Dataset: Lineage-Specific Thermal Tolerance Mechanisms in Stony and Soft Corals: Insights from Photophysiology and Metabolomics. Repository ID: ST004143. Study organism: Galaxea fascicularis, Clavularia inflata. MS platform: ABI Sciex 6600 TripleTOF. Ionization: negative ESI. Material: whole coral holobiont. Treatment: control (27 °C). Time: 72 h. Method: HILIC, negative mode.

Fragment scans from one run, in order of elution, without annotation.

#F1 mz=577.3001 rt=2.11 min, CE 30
[174.0257,83]
[299.0336,307]
[299.0549,108]
[317.1175,186]
[334.1456,114]
[339.0764,999]
[339.1018,38]
[360.1644,198]
[390.1796,41]
[424.1458,215]
[486.2059,322]
[486.2333,437]
[492.2960,46]
[513.2357,638]
[513.2602,47]
[550.2928,98]
[550.3125,196]
[562.1917,198]

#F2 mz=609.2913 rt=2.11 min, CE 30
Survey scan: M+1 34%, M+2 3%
[375.2094,15]
[436.2816,999]
[532.1501,26]
[533.1655,436]
[533.2063,17]
[535.1682,26]
[565.1799,54]

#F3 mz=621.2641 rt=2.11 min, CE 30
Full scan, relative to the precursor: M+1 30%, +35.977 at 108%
[327.2328,16]
[328.2305,24]
[486.2137,12]
[513.2408,75]
[547.3414,29]
[562.2134,12]
[577.2430,999]

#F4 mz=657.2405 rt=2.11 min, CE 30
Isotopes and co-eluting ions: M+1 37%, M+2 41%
[513.2424,21]
[577.2426,999]
[621.2609,17]
[657.2407,15]

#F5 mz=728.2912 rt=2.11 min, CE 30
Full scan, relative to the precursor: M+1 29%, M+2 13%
[555.2815,999]

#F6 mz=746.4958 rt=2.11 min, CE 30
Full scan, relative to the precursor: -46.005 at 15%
[301.2119,86]
[301.2315,23]
[327.2280,78]
[462.2985,15]
[555.2929,74]
[746.5041,999]

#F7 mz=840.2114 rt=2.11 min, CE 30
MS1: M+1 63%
[157.9919,23]
[531.1624,96]
[607.1775,429]
[667.2007,999]
[719.4935,17]
[753.5496,17]
[766.5349,274]
[766.5743,195]
[766.6140,78]
[778.5049,69]
[778.5832,12]
[779.5800,17]
[780.2002,46]
[780.5560,87]
[780.5919,12]
[780.6058,26]
[790.5329,87]
[790.5617,17]

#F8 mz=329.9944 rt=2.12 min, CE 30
[59.0103,93]
[61.9889,999]
[70.0309,101]

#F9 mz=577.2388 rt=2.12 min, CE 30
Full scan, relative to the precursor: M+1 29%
[284.2714,19]
[299.0423,74]
[326.1783,27]
[339.0771,263]
[339.1065,21]
[390.2087,29]
[462.3033,8]
[486.2079,58]
[486.2426,25]
[513.2479,220]
[562.2206,71]
[577.2413,999]

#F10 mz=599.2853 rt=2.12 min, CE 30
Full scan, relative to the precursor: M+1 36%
[158.0824,237]
[253.0892,250]
[599.2769,999]

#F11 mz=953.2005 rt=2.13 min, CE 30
[157.9903,258]
[345.0190,999]
[763.5257,94]
[763.5450,47]
[778.5665,191]
[780.5743,548]

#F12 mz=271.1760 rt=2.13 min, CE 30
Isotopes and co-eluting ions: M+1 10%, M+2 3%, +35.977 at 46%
[59.0168,49]
[95.0266,126]
[96.9585,317]
[115.0873,432]
[137.0708,170]
[154.0971,699]
[253.1619,999]

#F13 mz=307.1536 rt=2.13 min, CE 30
[83.0493,536]
[112.9855,624]
[289.1710,999]

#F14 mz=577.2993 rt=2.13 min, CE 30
[299.0410,105]
[317.1058,29]
[334.1413,56]
[339.0629,79]
[339.0777,175]
[339.1046,75]
[360.1666,39]
[390.1828,56]
[406.1474,8]
[468.1966,26]
[486.2169,31]
[486.2386,67]
[513.2430,189]
[513.2627,69]
[577.3034,999]

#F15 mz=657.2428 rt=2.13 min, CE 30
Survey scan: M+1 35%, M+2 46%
[513.2463,16]
[577.2432,999]
[621.2604,13]
[657.2425,23]

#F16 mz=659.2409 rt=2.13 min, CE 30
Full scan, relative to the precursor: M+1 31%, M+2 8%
[513.2399,26]
[577.2438,999]
[578.2517,31]
[579.2452,254]
[621.2622,25]
[657.4924,29]
[659.2375,28]

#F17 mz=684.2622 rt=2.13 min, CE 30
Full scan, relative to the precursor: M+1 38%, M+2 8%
[61.9886,25]
[390.1799,11]
[558.2576,11]
[575.4159,10]
[577.2439,999]
[621.2768,16]
[684.2683,23]

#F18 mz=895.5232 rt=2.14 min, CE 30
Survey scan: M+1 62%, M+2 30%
[303.2352,37]
[577.2576,23]
[722.5085,999]
[722.7106,21]
[744.4734,13]
[770.2038,13]
[821.5732,30]
[821.5869,27]
[832.5101,18]
[832.5719,48]
[832.5854,32]
[895.5317,36]

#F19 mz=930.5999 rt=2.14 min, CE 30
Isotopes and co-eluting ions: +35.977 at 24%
[141.0570,19]
[235.0732,18]
[275.2039,13]
[276.1970,20]
[303.2370,14]
[327.2200,43]
[327.2300,152]
[397.1487,111]
[398.1350,84]
[528.3284,18]
[547.2857,28]
[722.5032,16]
[722.5239,21]
[750.5419,273]
[811.5128,80]
[856.5675,999]
[856.6114,58]
[856.6381,35]
[871.5375,12]
[930.6107,256]

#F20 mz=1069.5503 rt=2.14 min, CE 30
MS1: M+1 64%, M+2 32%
[1009.5983,6]
[1069.5552,999]

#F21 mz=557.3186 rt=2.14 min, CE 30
[329.2458,999]

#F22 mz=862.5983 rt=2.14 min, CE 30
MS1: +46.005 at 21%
[448.3199,166]
[577.2303,157]
[681.4937,103]
[748.4875,36]
[748.5288,717]
[750.5621,287]
[752.5588,72]
[774.5287,36]
[788.5082,147]
[862.6025,999]

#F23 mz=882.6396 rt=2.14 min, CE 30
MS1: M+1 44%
[87.0074,41]
[331.2659,31]
[761.5374,47]
[780.5763,13]
[805.5931,19]
[808.5452,20]
[808.6223,999]
[808.7267,33]
[882.6454,156]

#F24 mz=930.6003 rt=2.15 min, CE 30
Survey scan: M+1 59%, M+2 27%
[283.2392,11]
[303.2251,11]
[327.2288,132]
[327.2589,11]
[397.1310,20]
[398.1400,25]
[546.3389,24]
[674.3477,17]
[750.5457,145]
[811.5009,78]
[811.5435,12]
[856.5682,999]
[930.5995,205]

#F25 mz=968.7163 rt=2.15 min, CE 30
[201.0255,34]
[283.2726,14]
[379.1251,31]
[409.3117,179]
[502.3611,18]
[502.3791,18]
[631.3198,10]
[652.3585,31]
[674.3196,42]
[752.5530,22]
[776.5551,22]
[780.5724,45]
[795.5399,57]
[849.6422,47]
[856.5850,47]
[894.5911,60]
[894.6070,36]
[894.6776,999]
[908.5586,115]
[950.6161,62]
[968.7166,705]

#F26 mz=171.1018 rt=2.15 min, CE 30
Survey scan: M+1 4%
[125.1032,999]

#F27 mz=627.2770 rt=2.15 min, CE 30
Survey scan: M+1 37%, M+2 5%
[436.2710,15]
[436.2862,34]
[531.1706,7]
[533.1566,13]
[533.1728,10]
[553.3081,30]
[600.3964,24]
[627.2802,999]

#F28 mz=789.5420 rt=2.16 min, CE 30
[301.2179,20]
[303.2300,47]
[577.2406,29]
[577.2595,10]
[579.2279,6]
[600.4022,6]
[621.2532,9]
[707.4860,10]
[707.5239,7]
[746.5164,9]
[789.5502,999]

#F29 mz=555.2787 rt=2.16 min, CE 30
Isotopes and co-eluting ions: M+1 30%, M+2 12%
[225.0066,9]
[555.2839,999]

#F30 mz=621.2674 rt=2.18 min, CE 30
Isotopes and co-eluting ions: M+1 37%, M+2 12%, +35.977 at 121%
[328.2328,11]
[486.2208,17]
[513.2438,76]
[547.3459,29]
[577.2431,999]

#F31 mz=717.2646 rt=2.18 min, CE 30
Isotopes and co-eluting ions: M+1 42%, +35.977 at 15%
[61.9885,164]
[94.9799,175]
[577.2206,227]
[577.2407,999]
[654.2943,483]

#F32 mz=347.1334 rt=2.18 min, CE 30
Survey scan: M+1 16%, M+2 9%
[66.0001,922]
[97.0461,328]
[106.0326,171]
[112.0407,999]
[123.0960,185]
[149.0408,271]
[176.0398,442]
[176.0502,626]
[248.9844,701]

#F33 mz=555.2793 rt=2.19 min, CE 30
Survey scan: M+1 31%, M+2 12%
[225.0051,10]
[555.2830,999]

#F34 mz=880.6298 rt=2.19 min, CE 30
[87.0068,20]
[301.2106,22]
[733.4929,31]
[736.5135,15]
[737.5403,23]
[759.5113,62]
[760.5402,55]
[778.5704,16]
[794.5983,40]
[795.6033,56]
[795.6429,24]
[804.5753,56]
[805.6033,32]
[806.5942,999]
[806.6185,590]
[806.6790,16]
[812.9726,16]
[818.5638,16]
[818.5859,41]
[820.6227,24]
[821.5778,32]
[880.6270,399]

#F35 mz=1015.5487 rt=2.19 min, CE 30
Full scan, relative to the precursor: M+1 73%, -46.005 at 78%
[235.0818,37]
[273.1833,72]
[301.2146,90]
[379.1218,23]
[397.1316,424]
[415.1360,121]
[653.2922,51]
[653.3071,20]
[653.3240,61]
[671.3204,21]
[681.3214,31]
[681.3513,155]
[681.3839,10]
[699.3503,999]
[806.5913,34]
[806.6093,34]
[941.7201,61]
[955.4792,12]
[955.5402,475]
[955.5775,37]

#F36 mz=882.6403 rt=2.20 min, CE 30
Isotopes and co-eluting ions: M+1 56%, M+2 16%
[87.0070,15]
[494.3465,12]
[750.5423,76]
[761.5363,28]
[780.5829,31]
[808.6174,999]
[820.6194,12]
[820.6341,13]
[822.5780,11]
[823.5901,16]
[882.6303,227]

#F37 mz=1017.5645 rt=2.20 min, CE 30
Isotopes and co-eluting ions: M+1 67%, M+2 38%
[275.1990,118]
[287.0819,12]
[301.2130,182]
[305.0824,19]
[379.1205,122]
[397.1299,174]
[415.1381,25]
[655.3236,353]
[673.3289,79]
[673.3594,21]
[681.3449,289]
[681.3673,67]
[699.3507,196]
[699.3853,18]
[700.3612,22]
[701.3453,32]
[957.5510,999]
[957.6400,16]
[1014.2841,26]

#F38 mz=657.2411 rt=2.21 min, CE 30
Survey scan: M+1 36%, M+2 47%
[513.2438,16]
[577.2441,999]
[621.2684,13]
[657.2416,18]

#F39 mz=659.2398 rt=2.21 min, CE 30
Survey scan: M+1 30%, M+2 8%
[513.2410,17]
[577.2426,999]
[578.2490,15]
[579.2454,234]
[621.2736,32]
[623.2704,18]
[657.4963,15]
[659.2351,30]

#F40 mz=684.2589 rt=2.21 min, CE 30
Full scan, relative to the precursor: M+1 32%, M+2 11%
[61.9882,43]
[513.2413,16]
[577.2432,999]
[621.2667,26]
[684.2659,29]

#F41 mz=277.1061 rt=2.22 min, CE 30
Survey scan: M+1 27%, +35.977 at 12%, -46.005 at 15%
[59.0136,999]

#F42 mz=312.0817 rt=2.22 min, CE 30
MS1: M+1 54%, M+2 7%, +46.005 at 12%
[166.0643,999]
[168.0813,335]

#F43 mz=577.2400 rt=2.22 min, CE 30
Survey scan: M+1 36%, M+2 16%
[299.0411,13]
[326.1739,6]
[334.1573,14]
[373.1872,6]
[390.1701,15]
[430.1989,41]
[443.1525,6]
[443.1695,6]
[462.2990,15]
[485.2166,27]
[486.2210,88]
[495.2445,7]
[513.2429,187]
[550.3062,14]
[562.2094,25]
[577.2435,999]

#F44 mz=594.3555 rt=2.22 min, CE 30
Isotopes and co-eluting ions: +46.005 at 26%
[59.0133,88]
[218.1059,340]
[257.2299,616]
[301.2005,133]
[301.2160,999]
[577.2347,184]

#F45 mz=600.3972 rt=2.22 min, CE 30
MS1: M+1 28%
[158.0790,25]
[375.2315,125]
[403.2555,120]
[600.3986,999]

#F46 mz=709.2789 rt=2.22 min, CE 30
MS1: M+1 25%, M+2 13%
[303.2253,36]
[305.2385,27]
[377.2385,60]
[405.2685,145]
[558.2698,36]
[577.2383,999]
[577.2532,494]
[577.2981,55]
[579.2290,12]
[580.2308,62]
[621.2648,51]

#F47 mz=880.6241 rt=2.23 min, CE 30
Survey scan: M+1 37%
[327.2291,14]
[759.4976,11]
[759.5300,28]
[760.5399,36]
[778.5406,13]
[778.5785,11]
[790.5348,31]
[805.6052,15]
[806.5911,999]
[818.5934,24]
[880.6292,164]

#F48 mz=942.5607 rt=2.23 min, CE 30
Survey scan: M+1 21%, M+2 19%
[175.0261,43]
[303.2301,30]
[750.5364,999]
[750.5976,35]
[750.6403,14]
[751.5391,151]
[806.5883,29]
[806.6161,37]
[868.6411,15]
[868.6726,63]
[942.5470,16]

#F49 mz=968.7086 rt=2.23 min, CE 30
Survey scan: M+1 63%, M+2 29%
[59.0125,13]
[141.0455,16]
[175.0230,22]
[201.0232,35]
[365.3266,12]
[409.3091,135]
[409.3337,40]
[750.5497,27]
[751.5227,89]
[776.5561,18]
[779.5897,82]
[780.5801,82]
[794.5933,37]
[849.5922,29]
[849.6252,67]
[894.6812,999]
[894.7519,20]
[968.7115,713]

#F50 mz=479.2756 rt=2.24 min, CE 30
[162.0230,894]
[245.0517,769]
[281.2490,589]
[283.2512,532]
[283.2629,886]
[283.2706,354]
[461.2696,151]
[479.2787,999]

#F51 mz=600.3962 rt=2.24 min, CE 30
[78.9579,10]
[239.2350,20]
[375.2307,67]
[403.2479,69]
[403.2654,65]
[582.2875,42]
[600.4005,999]

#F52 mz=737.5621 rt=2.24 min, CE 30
[303.2318,999]
[303.2716,44]
[304.2306,502]
[423.2814,103]
[432.2788,39]
[451.2980,239]
[600.4038,153]

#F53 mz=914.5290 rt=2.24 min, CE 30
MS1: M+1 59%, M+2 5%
[303.2277,29]
[722.5079,999]
[722.6323,15]
[723.5074,92]
[840.5903,11]
[840.6342,20]

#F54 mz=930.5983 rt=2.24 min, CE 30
[283.2403,31]
[327.2305,201]
[546.3359,14]
[750.5390,204]
[811.5117,66]
[856.5699,999]
[930.6046,222]

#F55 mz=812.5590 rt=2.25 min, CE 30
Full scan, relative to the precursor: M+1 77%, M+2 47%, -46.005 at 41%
[275.1991,17]
[303.2262,51]
[327.2238,11]
[723.5053,28]
[738.5102,277]
[738.5486,12]
[738.5783,12]
[738.5917,20]
[749.5252,55]
[750.1578,29]
[750.5384,16]
[751.5383,20]
[752.5576,999]
[752.6158,20]
[776.5405,96]

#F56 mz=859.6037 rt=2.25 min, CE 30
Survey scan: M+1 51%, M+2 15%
[255.2287,23]
[284.2460,17]
[301.2248,34]
[327.2285,124]
[328.2297,96]
[731.4886,28]
[738.5500,63]
[739.5164,28]
[739.5511,49]
[740.5004,53]
[740.5276,95]
[778.5723,568]
[782.6149,29]
[784.5685,90]
[784.5993,43]
[785.5724,999]
[785.6129,92]
[785.6349,29]
[809.6222,147]
[852.5740,23]
[852.6047,68]
[859.5988,382]

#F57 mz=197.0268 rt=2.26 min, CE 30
[41.9989,445]
[59.0147,703]
[76.9727,301]
[119.0141,999]
[122.0033,379]
[138.9981,270]
[154.0247,852]
[180.0244,461]

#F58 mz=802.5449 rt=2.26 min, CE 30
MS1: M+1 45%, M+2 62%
[303.2249,36]
[728.5510,191]
[750.4884,14]
[750.5383,68]
[752.5541,999]
[784.5211,14]
[784.5505,56]
[802.5424,258]

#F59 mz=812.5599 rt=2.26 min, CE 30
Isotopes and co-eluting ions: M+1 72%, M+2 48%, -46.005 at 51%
[275.1926,11]
[303.2245,55]
[464.3142,15]
[709.5048,11]
[722.5156,19]
[723.5069,37]
[738.5035,489]
[738.5408,30]
[738.5726,19]
[738.6069,15]
[749.5131,60]
[750.5321,70]
[751.5443,70]
[752.5536,999]
[802.5537,18]

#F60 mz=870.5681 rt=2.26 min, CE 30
[301.2160,22]
[720.4971,34]
[723.4506,19]
[749.4803,25]
[749.5109,98]
[750.4961,44]
[750.5182,108]
[750.5413,306]
[765.5115,40]
[793.5661,30]
[793.6088,20]
[794.5834,41]
[795.5632,68]
[795.6203,30]
[796.5766,999]
[796.7191,20]
[808.5862,69]
[811.5325,33]
[818.5730,31]
[820.5334,21]
[820.5771,49]
[824.5578,41]
